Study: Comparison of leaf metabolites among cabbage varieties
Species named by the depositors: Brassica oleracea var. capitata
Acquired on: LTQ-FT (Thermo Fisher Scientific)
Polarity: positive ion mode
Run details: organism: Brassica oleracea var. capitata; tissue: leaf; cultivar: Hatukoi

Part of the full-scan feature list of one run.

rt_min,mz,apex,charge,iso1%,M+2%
15.83,1140.655,1.0e4,-,-,-
15.86,324.207,1.2e4,-,-,-
15.89,256.175,2.2e4,-,-,-
15.89,382.029,1.8e4,-,-,-
15.94,392.148,3.6e4,1,34,-
15.94,284.206,2.7e4,-,-,-
15.94,1101.734,7.8e3,-,-,-
15.94,810.955,7.6e3,-,-,-
15.97,812.419,1.0e4,-,-,-
16.00,474.173,1.1e4,-,-,-
16.03,294.264,1.2e4,-,-,-
16.03,199.029,1.0e4,-,-,-
16.06,1146.753,2.9e4,-,-,-
16.09,469.353,4.4e4,-,-,-
16.09,266.232,4.0e4,1,18,-
16.12,392.138,2.8e4,-,-,-
16.12,142.097,7.9e3,-,-,-
16.20,551.351,3.0e4,-,-,-
16.20,541.280,1.4e4,-,-,-
16.20,342.174,1.3e4,-,-,-
16.23,380.037,1.4e4,-,-,-
16.26,249.206,1.7e4,-,-,-
16.26,1101.735,7.7e3,-,-,-
16.29,224.185,1.5e4,-,-,-
16.33,298.097,3.2e4,-,-,-
16.33,198.185,1.3e4,-,-,-
16.33,269.812,8.7e3,-,-,-
16.36,610.305,9.7e3,-,-,-
16.41,641.270,1.3e4,-,-,-
16.44,796.888,5.7e4,-,-,-
16.44,539.632,8.3e3,-,-,-
16.47,199.029,1.1e4,-,-,-
16.50,224.185,1.6e4,-,-,-
16.53,448.193,5.5e4,-,-,-
16.56,733.155,8.2e3,-,-,-
16.59,726.223,4.8e4,1,25,-
16.59,963.376,2.2e4,1,59,-
16.59,381.035,2.2e4,-,-,-
16.59,355.109,1.7e4,-,-,-
16.59,610.296,1.0e4,-,-,-
16.64,372.128,3.7e4,-,-,-
16.64,987.462,1.7e4,2,130,-
16.67,236.184,4.6e4,-,-,-
16.70,382.029,2.3e4,-,-,-
16.70,309.997,8.3e3,-,-,-
16.73,1125.684,1.3e4,-,-,-
16.73,495.114,8.7e3,-,-,-
16.76,810.874,3.1e4,-,-,-
16.76,811.919,2.7e4,-,-,-
16.76,381.035,2.4e4,-,-,-
16.76,199.029,9.8e3,-,-,-
16.76,215.849,7.6e3,-,-,-
16.79,249.206,2.1e4,-,-,-
16.79,610.274,1.8e4,-,-,-
16.79,1140.654,9.6e3,-,-,-
16.82,359.752,1.1e4,-,-,-
16.82,539.627,1.0e4,-,-,-
16.82,269.815,8.9e3,-,-,-
16.87,541.280,1.4e4,-,-,-
16.87,198.185,1.3e4,-,-,-
16.87,359.746,8.0e3,-,-,-
16.90,294.264,1.3e4,-,-,-
16.94,1123.677,5.8e4,1,53,-
16.94,469.353,3.9e4,-,-,-
16.94,224.185,1.7e4,-,-,-
16.97,300.201,2.8e4,-,-,-
16.97,308.000,1.2e4,-,-,-
16.97,811.901,1.2e4,-,-,-
16.97,324.207,1.1e4,-,-,-
16.97,612.289,8.9e3,-,-,-
17.03,449.067,4.5e4,-,-,-
17.03,300.201,2.8e4,-,-,-
17.06,380.038,1.2e4,-,-,-
17.06,309.997,1.0e4,-,-,-
17.11,468.076,8.3e3,-,-,-
17.13,205.096,6.1e4,-,-,-
17.13,653.130,4.4e4,-,-,-
17.13,205.094,3.9e4,-,-,-
17.13,246.122,2.9e4,-,-,-
17.13,573.201,2.2e4,-,-,-
17.13,246.119,1.5e4,-,-,-
17.13,1035.950,1.1e4,-,-,-
17.16,1057.342,4.9e4,1,51,-
17.16,1021.263,3.3e4,-,-,-
17.16,1118.246,3.1e4,-,-,-
17.16,1101.218,2.3e4,-,-,-
17.16,224.185,1.5e4,-,-,-
17.16,471.050,1.0e4,-,-,-
17.16,1101.736,1.0e4,-,-,-
17.16,1057.273,8.2e3,-,-,-
17.19,817.129,4.0e4,1,33,-
17.19,1103.702,3.8e4,1,26,-
17.19,817.156,3.6e4,1,35,-
17.19,897.130,3.1e4,-,-,-
17.19,449.055,1.9e4,-,-,-
17.19,1101.618,1.5e4,1,63,-
17.19,914.104,1.4e4,-,-,-
17.19,653.183,1.2e4,-,-,-
17.19,834.155,1.0e4,-,-,-
17.19,207.159,1.0e4,-,-,-
